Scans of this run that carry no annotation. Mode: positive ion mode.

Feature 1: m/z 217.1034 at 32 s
75.946 3
105.034 15
113.072 3
130.085 3
141.091 3
145.050 4
147.102 2
160.026 3
169.925 5
171.032 3
173.011 2
178.998 4
193.003 3
194.107 4
195.050 3
197.013 10
200.131 2
201.129 2
204.054 4
217.105 100

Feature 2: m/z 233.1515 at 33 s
82.062 19
83.051 26
83.083 29
86.094 28
115.007 28
119.018 28
131.940 23
141.054 31
151.068 39
159.080 22
168.139 27
170.921 36
178.999 38
187.147 20
197.015 29
205.903 28
209.067 34
215.025 98
215.092 21
217.063 28
230.968 34
233.148 100

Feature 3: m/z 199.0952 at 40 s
79.054 7
86.099 9
93.066 7
95.050 9
105.019 11
105.043 11
135.090 10
137.029 9
139.066 8
139.099 8
146.031 9
149.010 8
153.961 9
158.967 8
161.011 9
169.108 11
176.020 12
176.981 17
179.068 12
183.117 11
191.057 10
199.096 100

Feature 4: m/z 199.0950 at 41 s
79.054 9
96.082 5
99.009 6
109.065 5
113.084 4
119.083 5
125.023 7
129.088 5
139.076 7
149.043 5
151.074 3
153.090 4
158.004 4
158.971 5
175.061 11
176.009 5
176.973 4
182.086 4
188.037 8
194.971 5
197.055 5
199.096 100

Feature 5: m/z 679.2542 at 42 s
149.069 5
150.057 2
262.076 2
333.145 2
337.106 69
338.107 12
365.138 100
366.141 17
367.145 5
369.131 3
387.060 3
393.142 2
435.966 3
443.058 4
455.926 3
479.316 2
503.125 3
526.414 3
536.073 3
554.074 3
555.070 3
580.075 3

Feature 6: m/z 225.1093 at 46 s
105.028 5
117.974 7
121.069 19
123.074 10
137.057 6
137.131 4
141.964 10
164.982 9
165.048 13
167.069 8
167.111 7
183.973 7
184.004 15
185.051 9
187.061 6
203.020 6
203.092 5
206.079 24
225.112 100

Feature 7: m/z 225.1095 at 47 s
83.084 6
84.077 7
105.031 7
113.059 5
121.061 6
123.061 6
125.058 4
135.081 5
139.062 6
140.037 7
155.975 5
166.086 5
172.949 5
176.049 5
184.003 17
190.962 5
194.120 5
206.073 6
206.113 5
208.113 10
221.033 6
225.108 100

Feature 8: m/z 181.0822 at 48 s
96.972 5
97.104 5
97.968 6
104.055 4
105.033 4
113.968 12
114.954 4
120.078 5
130.065 5
131.976 9
139.008 4
139.982 5
141.961 13
151.095 5
153.093 6
159.971 17
162.052 6
163.074 8
170.958 5
172.078 7
175.019 7
181.084 100

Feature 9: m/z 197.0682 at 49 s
95.062 7
110.977 11
118.925 10
121.066 9
125.964 10
135.066 10
139.035 11
139.074 8
140.046 19
141.043 9
142.975 8
147.046 8
151.038 9
153.091 9
165.034 7
169.072 7
172.998 7
173.978 7
178.089 7
179.071 8
181.087 8
197.066 100

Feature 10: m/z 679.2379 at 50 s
166.935 2
178.999 3
187.073 3
213.042 2
223.022 2
247.045 2
255.865 3
279.069 3
303.078 2
323.040 3
328.057 3
337.104 65
338.108 16
365.137 100
366.141 24
366.182 4
367.148 4
416.852 3
424.091 2
473.039 2
533.055 2
595.013 2

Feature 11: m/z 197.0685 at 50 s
95.058 7
126.061 6
136.012 10
137.097 8
140.042 29
141.051 6
143.003 5
148.976 8
150.058 8
150.077 7
153.057 10
168.071 7
171.976 6
172.955 6
173.015 5
173.079 5
174.954 6
174.989 5
193.038 9
197.067 100

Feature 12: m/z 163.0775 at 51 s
104.998 5
105.034 72
106.031 6
108.959 6
111.012 6
117.000 6
117.046 7
118.977 6
119.036 8
135.044 4
136.038 5
139.009 5
139.035 6
143.028 6
148.054 8
151.044 9
153.015 4
163.075 100

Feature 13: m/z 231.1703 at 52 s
86.097 29
98.096 17
105.033 19
121.979 20
138.055 17
145.007 16
151.074 19
153.031 20
155.048 18
169.136 18
170.059 17
170.091 25
174.036 18
178.999 17
179.039 19
180.008 22
189.095 21
209.065 41
215.026 18
220.061 19
222.139 19
231.173 100

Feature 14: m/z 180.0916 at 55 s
97.100 12
105.030 7
116.932 5
118.048 6
127.051 5
140.041 8
140.956 5
143.105 11
144.060 5
151.094 5
152.059 5
162.079 7
163.053 8
163.955 6
169.063 9
171.063 8
171.085 100
172.086 14
173.019 5
173.043 5
177.044 4
180.093 63

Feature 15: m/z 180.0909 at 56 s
85.057 3
98.030 4
107.086 4
118.045 7
123.014 5
124.047 9
136.933 4
137.064 3
144.064 10
146.994 3
147.012 3
155.035 5
156.035 4
157.087 4
157.968 4
160.024 3
162.079 4
164.039 3
165.041 3
171.087 67
172.093 3
180.091 100

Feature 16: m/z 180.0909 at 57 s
83.081 2
85.067 4
109.043 2
118.047 5
125.096 5
129.025 2
141.021 2
143.106 7
144.065 4
151.117 2
153.068 3
155.038 3
162.083 5
163.023 2
165.041 2
165.098 3
171.085 100
173.051 3
180.090 90

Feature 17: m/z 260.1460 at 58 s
125.097 10
127.007 4
129.079 2
143.105 24
155.038 2
162.080 8
171.086 36
171.964 2
173.047 2
180.056 4
180.092 100
181.057 3
188.084 2
199.064 5
214.027 2
217.074 20

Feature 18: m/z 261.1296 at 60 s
125.098 4
143.105 7
151.001 2
152.062 2
158.080 2
162.078 3
171.086 29
180.055 2
180.090 65
181.059 3
183.047 2
199.067 6
209.128 3
214.027 2
217.074 8
217.104 4
235.086 3
237.044 2
241.002 3
243.031 5
255.068 3
261.132 100

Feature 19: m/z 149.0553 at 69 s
81.070 2
99.084 2
105.033 17
106.033 2
107.084 1
113.968 1
117.032 1
126.040 1
132.007 1
134.039 1
138.048 1
141.092 1
149.059 100

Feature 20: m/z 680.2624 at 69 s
231.270 3
243.084 2
337.065 4
337.106 56
338.110 7
339.062 3
339.123 4
362.819 2
365.019 3
365.066 4
365.136 100
366.140 19
367.141 5
463.002 3
468.015 2
491.433 3
552.766 3
653.041 2

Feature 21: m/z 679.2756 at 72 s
100.884 2
224.923 2
309.007 2
321.082 2
336.890 3
337.105 67
338.110 13
365.135 100
366.062 2
366.138 12
367.088 2
367.139 9
372.775 2
386.077 2
455.483 3
457.025 3
472.969 2
480.048 3
511.114 2
519.960 2
522.577 2
609.094 3

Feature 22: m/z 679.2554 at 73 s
313.024 3
332.995 2
337.105 57
338.111 13
365.136 100
366.106 4
366.143 16
367.156 4
546.341 2
573.530 2

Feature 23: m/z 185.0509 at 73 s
85.065 7
113.964 11
117.041 8
117.953 8
125.041 8
125.097 11
135.059 6
139.051 7
142.960 5
143.992 6
145.015 8
149.095 14
155.989 6
161.972 15
161.999 6
165.046 11
166.057 15
167.075 9
167.105 11
167.147 7
173.025 9
185.054 100

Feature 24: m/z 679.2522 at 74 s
185.059 2
243.097 2
336.117 2
337.105 58
338.078 3
338.106 12
365.136 100
366.081 2
366.140 22
367.152 5
485.872 2
486.002 2
510.011 2
527.942 2

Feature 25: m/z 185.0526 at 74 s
91.051 8
113.963 7
117.978 11
131.974 11
135.053 8
148.039 11
154.049 11
156.945 6
159.966 8
160.967 14
162.987 9
167.069 8
167.105 22
170.060 9
171.986 10
181.948 6
185.050 100

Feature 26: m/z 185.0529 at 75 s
85.062 7
97.969 7
117.049 5
117.981 7
130.043 8
133.066 7
135.056 20
138.065 10
141.958 6
142.966 6
143.956 6
149.986 8
151.075 5
159.970 10
165.047 8
167.108 6
168.037 10
177.981 7
185.052 100

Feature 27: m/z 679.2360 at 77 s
146.069 2
216.101 3
291.088 2
298.865 2
337.034 2
337.105 32
338.108 15
365.098 3
365.136 100
366.102 4
366.136 22
367.143 7
400.073 2
420.080 3
435.208 2
509.608 2
518.857 2
677.241 2

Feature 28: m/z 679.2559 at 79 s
89.025 2
260.923 2
337.048 2
337.105 40
338.104 3
365.136 100
366.141 17
366.212 2
367.141 5
466.157 4

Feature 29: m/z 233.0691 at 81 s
105.033 61
107.086 27
115.075 31
133.087 30
137.061 43
171.055 48
173.023 37
186.151 48
189.039 43
194.118 27
197.016 40
209.068 51
212.989 25
215.022 100
218.055 51

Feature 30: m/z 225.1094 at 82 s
77.029 8
81.070 6
85.103 6
93.059 7
97.065 5
105.031 10
109.104 6
126.060 9
131.975 5
136.926 5
142.958 7
162.109 6
165.090 6
172.946 6
181.043 5
188.066 6
195.963 4
197.011 4
206.083 7
210.064 5
214.041 4
225.110 100

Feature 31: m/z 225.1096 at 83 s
105.040 4
106.030 3
126.056 8
148.114 5
150.075 4
159.054 5
159.973 5
161.120 4
166.958 3
167.066 3
167.958 3
172.954 4
174.938 4
175.086 4
184.971 4
196.069 4
197.095 3
207.024 5
207.099 7
209.116 4
220.916 6
225.110 100

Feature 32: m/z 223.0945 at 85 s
83.050 4
100.994 5
102.972 4
104.052 6
105.033 9
109.926 3
140.985 4
141.942 6
145.066 4
147.083 4
149.063 5
157.086 3
163.106 6
177.076 6
188.144 3
190.090 4
191.001 5
196.011 4
201.018 4
206.047 4
215.049 4
223.095 100

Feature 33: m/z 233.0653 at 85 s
105.036 39
135.971 32
162.043 49
178.981 40
188.068 46
209.075 84
210.075 75
210.927 40
215.020 100
218.071 44
225.122 42
228.956 49

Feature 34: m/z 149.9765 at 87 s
77.039 6
100.000 6
104.007 9
105.033 72
107.948 7
108.048 8
123.070 8
127.052 7
127.074 12
128.019 6
134.954 6
136.035 15
147.056 8
149.978 100

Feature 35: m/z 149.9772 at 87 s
78.989 6
105.033 71
106.036 6
112.018 5
115.006 4
117.948 6
131.001 6
132.002 13
134.952 7
144.987 9
149.978 100

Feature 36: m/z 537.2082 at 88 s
105.033 2
173.013 3
197.007 4
207.096 4
223.084 4
225.106 13
236.040 2
240.031 2
292.080 3
337.106 100
338.062 3
338.110 19
339.109 3
348.118 3
357.142 3
365.137 7
367.162 3
377.230 3
386.998 3
402.763 3
409.065 3
535.219 3

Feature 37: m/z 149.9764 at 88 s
77.038 9
93.072 8
94.958 6
105.035 100
105.979 8
106.039 10
108.052 9
116.969 7
117.018 14
120.952 7
121.034 13
122.025 11
123.081 12
136.941 17
149.977 88

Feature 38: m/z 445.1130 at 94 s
139.009 9
155.068 8
163.072 10
183.107 8
188.049 9
202.012 7
208.055 7
213.114 10
241.040 8
277.031 9
281.043 9
282.030 8
291.079 16
334.722 10
337.047 10
337.099 12
338.096 8
393.292 8
397.071 7
399.241 14
443.117 7
445.109 100

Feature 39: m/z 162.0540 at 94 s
105.034 23
116.047 10
130.042 8
134.064 9
138.047 7
139.968 6
144.043 16
144.062 6
147.054 7
148.058 6
155.084 5
162.054 100

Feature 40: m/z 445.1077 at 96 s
105.038 10
168.076 8
184.072 8
202.016 8
211.070 10
223.092 12
235.057 10
238.077 12
249.069 11
249.122 12
275.980 8
282.023 15
331.018 7
337.098 12
348.111 8
359.085 8
370.053 7
426.231 9
443.074 12
443.160 8
443.240 11
445.110 100

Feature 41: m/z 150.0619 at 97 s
96.041 13
105.034 100
106.034 19
106.862 12
113.962 10
123.077 10
131.026 10
132.006 9
138.049 8
140.090 6
146.029 10
150.065 79

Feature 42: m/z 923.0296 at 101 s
177.985 8
227.926 9
245.938 9
247.931 26
248.917 9
250.907 10
291.083 15
319.937 9
320.920 11
321.925 33
341.930 10
342.929 12
433.946 14
453.944 14
565.964 30
675.983 11
677.883 9
677.977 75
678.966 26
789.899 9
789.989 100
790.988 20

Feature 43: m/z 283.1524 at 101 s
111.116 6
130.100 5
148.113 6
157.019 4
167.072 7
169.047 4
171.060 6
180.086 6
198.056 6
211.067 8
221.157 6
239.150 5
242.031 4
245.227 4
248.081 8
252.122 6
253.071 7
265.147 11
266.149 8
266.936 7
281.128 5
283.151 100

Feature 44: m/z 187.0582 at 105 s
95.042 6
99.083 11
110.103 8
117.977 7
119.974 6
127.035 22
128.031 11
129.950 7
135.940 6
135.973 6
141.055 28
151.070 9
155.033 100
163.042 8
169.050 12
169.088 8
170.152 6
170.962 9
173.027 9
181.953 6
181.981 11
187.060 62

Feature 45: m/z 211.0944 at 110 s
83.045 6
105.032 36
135.115 7
149.034 10
149.059 97
155.051 8
160.985 7
163.038 11
168.060 6
175.111 8
176.046 7
176.120 6
176.963 6
177.030 10
182.913 9
187.096 6
188.062 13
188.138 11
193.138 8
195.104 7
199.054 8
211.092 100

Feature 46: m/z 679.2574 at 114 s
138.058 2
161.051 2
243.109 2
267.217 2
337.016 4
337.104 55
338.108 13
362.115 2
365.137 100
366.138 24
367.138 7
371.082 3
378.000 2
383.003 2
395.180 3
467.124 2
493.198 3
531.168 3
578.087 2
616.147 3
619.146 2
677.143 2

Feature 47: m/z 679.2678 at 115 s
127.089 3
149.064 5
185.066 3
231.918 3
280.203 3
285.170 2
331.130 2
337.104 78
338.107 14
339.119 3
341.122 2
365.072 3
365.135 100
366.074 3
366.139 24
367.153 2
479.480 3
564.162 2
566.928 2

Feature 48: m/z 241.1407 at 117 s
109.064 8
110.972 6
111.079 7
137.031 7
143.059 6
158.011 8
160.936 8
165.127 8
170.036 8
172.046 7
181.127 7
187.030 8
189.012 7
199.065 6
201.184 6
209.033 12
218.992 8
219.074 7
223.096 7
231.052 7
233.985 8
241.140 100

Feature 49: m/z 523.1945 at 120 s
105.033 3
133.074 2
135.048 2
193.054 3
207.014 2
207.067 2
209.076 12
215.036 2
219.132 2
249.085 2
251.036 3
295.113 2
303.087 2
317.072 2
337.104 100
338.110 19
423.126 2
521.184 3
521.235 4

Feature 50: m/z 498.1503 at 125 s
133.049 22
153.056 11
166.017 8
169.047 11
177.065 8
181.049 11
185.082 100
186.088 11
197.084 8
209.083 16
219.011 10
238.077 10
251.125 24
267.120 10
268.069 11
283.155 12
301.112 8
317.121 8
332.770 11
457.095 10
464.126 10
498.153 55

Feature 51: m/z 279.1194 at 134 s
92.049 12
105.033 6
108.043 15
109.049 3
122.072 9
124.087 71
125.086 5
156.011 55
157.013 5
162.033 2
174.031 2
186.031 9
204.043 100
205.045 8
206.045 3
213.116 21
214.120 9
215.127 2
243.122 4
252.117 2
257.032 2
261.074 2

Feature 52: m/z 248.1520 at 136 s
84.083 8
91.045 5
105.073 5
112.111 12
119.047 9
120.056 6
131.076 4
141.074 5
155.119 32
162.089 6
175.071 7
178.077 4
180.098 5
207.081 5
210.066 5
225.091 100
226.096 13
229.168 5
229.201 33
230.209 7
240.140 11
248.152 61

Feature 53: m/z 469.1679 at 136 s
139.040 28
155.072 9
163.038 19
209.081 14
223.103 10
225.091 10
232.067 11
233.083 11
239.064 10
243.092 12
273.106 12
280.107 13
283.154 17
305.104 44
306.114 14
328.139 11
337.107 12
370.198 16
383.171 10
391.111 10
466.180 12
469.173 100

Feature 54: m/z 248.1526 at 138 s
84.079 5
93.069 4
99.045 6
112.111 9
119.048 16
129.139 12
152.087 5
155.120 21
177.085 5
196.107 5
197.066 5
199.127 4
210.066 5
215.023 6
225.092 100
226.093 25
227.145 14
229.203 61
233.065 5
238.138 5
240.144 4
248.154 77

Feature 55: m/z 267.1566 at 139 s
99.048 9
105.033 8
123.081 6
125.092 8
129.050 6
136.087 8
145.097 8
150.064 10
159.098 6
176.124 7
179.074 6
188.116 7
197.021 9
203.067 6
204.142 14
209.123 9
215.000 9
219.107 7
227.026 8
257.135 15
259.148 6
267.155 100

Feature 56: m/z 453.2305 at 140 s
139.884 6
141.088 6
168.065 7
181.057 8
217.096 6
235.096 12
240.127 8
242.077 7
255.013 6
267.116 7
283.112 6
295.162 6
312.126 6
324.056 9
326.106 6
357.162 7
369.213 10
394.113 6
435.215 48
436.225 18
451.213 7
453.231 100

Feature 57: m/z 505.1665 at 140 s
101.059 5
139.045 5
172.079 5
193.059 5
199.075 6
199.092 7
251.085 6
265.081 6
281.139 6
304.094 6
313.116 8
327.089 5
337.111 6
361.164 5
365.118 5
365.141 9
370.185 5
406.094 7
431.177 6
502.130 6
503.207 8
505.170 100

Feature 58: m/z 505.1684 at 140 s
110.072 6
137.058 6
181.050 11
187.095 6
209.027 6
230.076 8
237.099 9
243.106 8
265.104 7
269.023 7
283.151 6
293.177 5
327.088 8
337.108 10
347.211 5
365.139 9
366.134 7
367.147 6
374.680 6
382.097 6
502.785 7
505.168 100

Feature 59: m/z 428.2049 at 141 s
81.032 6
86.096 6
105.031 6
121.103 5
125.003 9
131.087 7
181.043 5
184.074 100
214.162 4
231.056 6
249.047 6
258.108 7
267.057 6
274.086 7
297.083 6
305.175 5
325.066 5
362.175 7
365.222 5
395.223 7
419.320 5
426.143 5

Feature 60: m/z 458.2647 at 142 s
98.071 8
122.025 9
136.078 9
181.049 11
189.082 8
191.110 8
197.010 11
206.119 19
222.110 11
225.143 11
255.118 9
294.230 14
300.159 9
310.205 13
313.128 8
347.124 8
357.096 9
388.131 9
409.160 10
417.235 10
441.246 19
458.260 100

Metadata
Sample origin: Homo sapiens
Mass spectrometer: maXis
Run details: material: feces
Study: Danone fermentation study
